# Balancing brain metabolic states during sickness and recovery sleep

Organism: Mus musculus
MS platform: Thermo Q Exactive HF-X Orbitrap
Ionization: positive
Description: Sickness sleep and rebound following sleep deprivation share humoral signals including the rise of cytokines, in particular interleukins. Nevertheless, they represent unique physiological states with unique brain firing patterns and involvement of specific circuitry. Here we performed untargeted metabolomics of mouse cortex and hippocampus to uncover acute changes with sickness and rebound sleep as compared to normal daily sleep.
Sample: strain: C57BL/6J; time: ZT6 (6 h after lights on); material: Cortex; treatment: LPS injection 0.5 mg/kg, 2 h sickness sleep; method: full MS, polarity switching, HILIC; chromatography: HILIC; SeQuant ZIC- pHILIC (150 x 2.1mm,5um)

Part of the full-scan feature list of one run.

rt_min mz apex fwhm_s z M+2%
15.88 432.8631 3.2e5 17 - -
15.88 790.7738 3.0e5 10 - -
15.88 768.7926 2.7e5 7 - -
15.88 750.7556 2.6e5 11 - -
15.88 675.7916 2.5e5 3 - -
15.88 673.8188 2.5e5 6 - -
15.90 604.7731 3.7e5 16 - -
15.90 688.7555 3.6e5 15 - -
15.90 689.8287 3.0e5 11 - -
15.90 852.7745 2.9e5 15 - -
15.90 516.8198 2.8e5 17 - -
15.92 128.9416 1.0e6 4 - -
15.92 538.8017 4.6e5 17 - -
15.92 472.8274 3.6e5 15 - -
15.92 764.7921 3.2e5 10 - -
15.92 605.8464 2.9e5 12 - -
15.92 492.8236 2.5e5 12 - -
15.92 772.7380 2.5e5 12 - -
15.93 128.9640 6.5e5 4 - -
15.93 700.8192 3.7e5 9 - -
15.93 199.9565 2.6e5 28 - -
15.93 461.8364 2.5e5 13 - -
15.95 128.9499 8.4e5 10 - -
15.95 800.8115 5.0e5 11 - -
15.95 559.8559 3.0e5 12 - -
15.95 742.8110 3.0e5 13 - -
15.95 128.9484 2.8e5 13 - -
15.95 519.8369 2.7e5 6 - -
15.97 234.0770 3.0e6 22 1 -
15.97 402.8820 1.2e6 11 - -
15.97 716.8292 8.0e5 12 - -
15.97 128.9647 7.9e5 10 - -
15.97 698.7920 5.4e5 9 - -
15.97 647.8374 5.1e5 11 - -
15.97 435.8547 4.9e5 12 - -
15.97 696.8197 3.3e5 8 - -
15.97 782.7747 2.8e5 10 - -
15.97 128.9453 2.6e5 7 - -
15.97 517.8643 2.5e5 11 - -
15.97 784.8016 2.5e5 12 - -
